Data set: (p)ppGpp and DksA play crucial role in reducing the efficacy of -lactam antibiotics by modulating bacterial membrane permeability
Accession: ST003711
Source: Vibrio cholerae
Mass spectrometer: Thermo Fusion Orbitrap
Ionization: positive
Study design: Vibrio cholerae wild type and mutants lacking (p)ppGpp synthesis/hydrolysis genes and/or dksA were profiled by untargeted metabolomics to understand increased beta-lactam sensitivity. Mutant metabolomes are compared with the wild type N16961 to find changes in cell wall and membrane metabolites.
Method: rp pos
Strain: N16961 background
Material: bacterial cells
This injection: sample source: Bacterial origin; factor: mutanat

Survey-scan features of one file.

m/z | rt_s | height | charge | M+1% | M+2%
151.007 | 758 | 4.8e3 | - | - | -
263.249 | 758 | 4.4e3 | - | - | -
327.008 | 758 | 3.8e3 | - | - | -
76.039 | 758 | 3.7e3 | - | - | -
279.272 | 758 | 3.4e3 | - | - | -
137.059 | 758 | 3.3e3 | - | - | -
135.023 | 760 | 2.2e4 | - | - | -
197.116 | 760 | 3.9e3 | - | - | -
345.222 | 760 | 3.7e3 | - | - | -
159.113 | 760 | 3.7e3 | - | - | -
251.237 | 760 | 3.7e3 | - | - | -
316.133 | 762 | 5.5e3 | - | - | -
387.096 | 762 | 3.9e3 | - | - | -
110.060 | 762 | 3.7e3 | - | - | -
253.180 | 762 | 3.6e3 | - | - | -
207.159 | 764 | 4.1e3 | - | - | -
206.067 | 764 | 4.0e3 | - | - | -
165.164 | 764 | 3.8e3 | - | - | -
141.066 | 764 | 3.4e3 | - | - | -
183.102 | 765 | 1.1e4 | - | - | -
305.190 | 765 | 6.8e3 | - | - | -
81.053 | 765 | 4.5e3 | - | - | -
100.084 | 765 | 3.2e3 | - | - | -
241.205 | 767 | 7.4e3 | - | - | -
320.288 | 767 | 4.3e3 | - | - | -
521.136 | 767 | 4.1e3 | - | - | -
129.055 | 767 | 4.0e3 | - | - | -
150.006 | 769 | 1.2e4 | - | - | -
164.978 | 769 | 5.7e3 | - | - | -
137.059 | 769 | 4.3e3 | - | - | -
164.980 | 771 | 6.5e3 | - | - | -
151.075 | 771 | 6.1e3 | - | - | -
203.164 | 771 | 4.7e3 | - | - | -
85.029 | 771 | 2.8e3 | - | - | -
217.107 | 772 | 7.9e3 | - | - | -
234.946 | 772 | 5.9e3 | - | - | -
179.106 | 772 | 3.9e3 | - | - | -
176.985 | 772 | 3.8e3 | - | - | -
144.102 | 772 | 3.7e3 | - | - | -
352.282 | 772 | 3.6e3 | - | - | -
199.095 | 772 | 3.4e3 | - | - | -
88.953 | 774 | 4.0e3 | - | - | -
104.071 | 774 | 3.5e3 | - | - | -
195.138 | 776 | 5.5e3 | - | - | -
203.128 | 776 | 4.7e3 | - | - | -
118.094 | 776 | 4.5e3 | - | - | -
164.136 | 776 | 3.3e3 | - | - | -
189.001 | 778 | 5.6e3 | - | - | -
102.009 | 778 | 4.1e3 | - | - | -
239.237 | 778 | 4.1e3 | - | - | -
117.055 | 778 | 3.1e3 | - | - | -
183.101 | 780 | 8.7e3 | - | - | -
247.112 | 780 | 4.8e3 | - | - | -
139.139 | 780 | 4.4e3 | - | - | -
207.211 | 780 | 3.2e3 | - | - | -
111.023 | 781 | 2.9e4 | - | - | -
171.102 | 781 | 5.5e3 | - | - | -
357.067 | 781 | 4.9e3 | - | - | -
159.065 | 781 | 4.7e3 | - | - | -
449.122 | 781 | 4.7e3 | - | - | -
165.139 | 781 | 4.5e3 | - | - | -
235.190 | 781 | 3.8e3 | - | - | -
216.996 | 781 | 3.2e3 | - | - | -
393.298 | 781 | 2.8e3 | - | - | -
148.976 | 783 | 2.2e4 | - | - | -
151.007 | 783 | 4.0e3 | - | - | -
158.097 | 783 | 3.9e3 | - | - | -
143.082 | 783 | 3.4e3 | - | - | -
197.117 | 785 | 4.5e3 | - | - | -
257.211 | 785 | 4.5e3 | - | - | -
115.039 | 785 | 4.2e3 | - | - | -
225.148 | 785 | 3.6e3 | - | - | -
175.148 | 785 | 3.6e3 | - | - | -
267.196 | 785 | 3.4e3 | - | - | -
138.055 | 785 | 3.2e3 | - | - | -
243.232 | 787 | 6.2e3 | - | - | -
231.011 | 787 | 5.1e3 | - | - | -
142.949 | 787 | 4.3e3 | - | - | -
217.159 | 787 | 3.7e3 | - | - | -
215.201 | 787 | 3.6e3 | - | - | -
181.084 | 787 | 3.1e3 | - | - | -
129.066 | 787 | 3.1e3 | - | - | -
237.185 | 788 | 6.2e3 | - | - | -
129.055 | 788 | 5.8e3 | - | - | -
595.156 | 788 | 4.2e3 | - | - | -
128.115 | 788 | 4.1e3 | - | - | -
273.206 | 788 | 4.0e3 | - | - | -
345.195 | 788 | 3.8e3 | - | - | -
239.076 | 788 | 3.8e3 | - | - | -
164.978 | 790 | 4.6e3 | - | - | -
311.256 | 790 | 4.3e3 | - | - | -
193.122 | 792 | 3.9e3 | - | - | -
115.039 | 794 | 5.8e3 | - | - | -
151.975 | 794 | 4.3e3 | - | - | -
153.007 | 794 | 4.3e3 | - | - | -
104.079 | 794 | 4.0e3 | - | - | -
95.086 | 796 | 2.6e4 | - | - | -
306.243 | 796 | 4.0e3 | - | - | -
173.080 | 796 | 3.4e3 | - | - | -
597.678 | 798 | 5.6e3 | - | - | -
158.126 | 798 | 3.9e3 | - | - | -
387.096 | 798 | 2.8e3 | - | - | -
293.288 | 799 | 4.0e3 | - | - | -
161.117 | 799 | 3.4e3 | - | - | -
207.159 | 799 | 2.8e3 | - | - | -
297.279 | 801 | 4.2e3 | - | - | -
189.112 | 801 | 3.9e3 | - | - | -
152.017 | 801 | 3.2e3 | - | - | -
104.034 | 801 | 3.2e3 | - | - | -
171.102 | 803 | 8.5e3 | - | - | -
83.049 | 803 | 5.0e3 | - | - | -
617.197 | 803 | 3.6e3 | - | - | -
148.976 | 805 | 2.7e4 | - | - | -
165.091 | 805 | 2.6e4 | - | - | -
141.091 | 805 | 1.2e4 | - | - | -
129.055 | 805 | 5.3e3 | - | - | -
236.209 | 805 | 5.0e3 | - | - | -
159.113 | 805 | 3.3e3 | - | - | -
175.036 | 805 | 3.1e3 | - | - | -
141.066 | 805 | 3.0e3 | - | - | -
186.157 | 805 | 2.8e3 | - | - | -
241.180 | 806 | 5.3e3 | - | - | -
122.089 | 806 | 3.9e3 | - | - | -
179.179 | 806 | 3.8e3 | - | - | -
225.043 | 806 | 3.5e3 | - | - | -
127.979 | 806 | 2.8e3 | - | - | -
162.991 | 808 | 2.8e4 | - | - | -
217.107 | 808 | 7.1e3 | - | - | -
226.098 | 808 | 3.1e3 | - | - | -
176.984 | 810 | 4.1e3 | - | - | -
313.199 | 810 | 4.0e3 | - | - | -
96.089 | 810 | 3.8e3 | - | - | -
144.110 | 810 | 3.1e3 | - | - | -
136.120 | 812 | 3.7e3 | - | - | -
219.211 | 812 | 3.2e3 | - | - | -
143.997 | 813 | 3.9e3 | - | - | -
158.081 | 813 | 3.3e3 | - | - | -
231.011 | 813 | 3.1e3 | - | - | -
183.102 | 815 | 9.6e3 | - | - | -
175.111 | 815 | 4.2e3 | - | - | -
175.985 | 815 | 3.9e3 | - | - | -
165.091 | 817 | 2.7e4 | - | - | -
143.082 | 817 | 3.7e3 | - | - | -
239.149 | 817 | 3.5e3 | - | - | -
160.097 | 817 | 3.2e3 | - | - | -
768.123 | 817 | 2.9e3 | - | - | -
207.159 | 819 | 3.6e3 | - | - | -
102.009 | 819 | 3.4e3 | - | - | -
70.065 | 819 | 2.7e3 | - | - | -
181.085 | 819 | 2.6e3 | - | - | -
223.097 | 821 | 4.6e3 | - | - | -
225.148 | 822 | 5.3e3 | - | - | -
148.976 | 824 | 2.5e4 | - | - | -
162.991 | 824 | 2.1e4 | - | - | -
120.981 | 824 | 1.4e4 | - | - | -
115.039 | 824 | 5.6e3 | - | - | -
88.039 | 824 | 3.3e3 | - | - | -
112.076 | 828 | 4.2e3 | - | - | -
179.106 | 828 | 4.1e3 | - | - | -
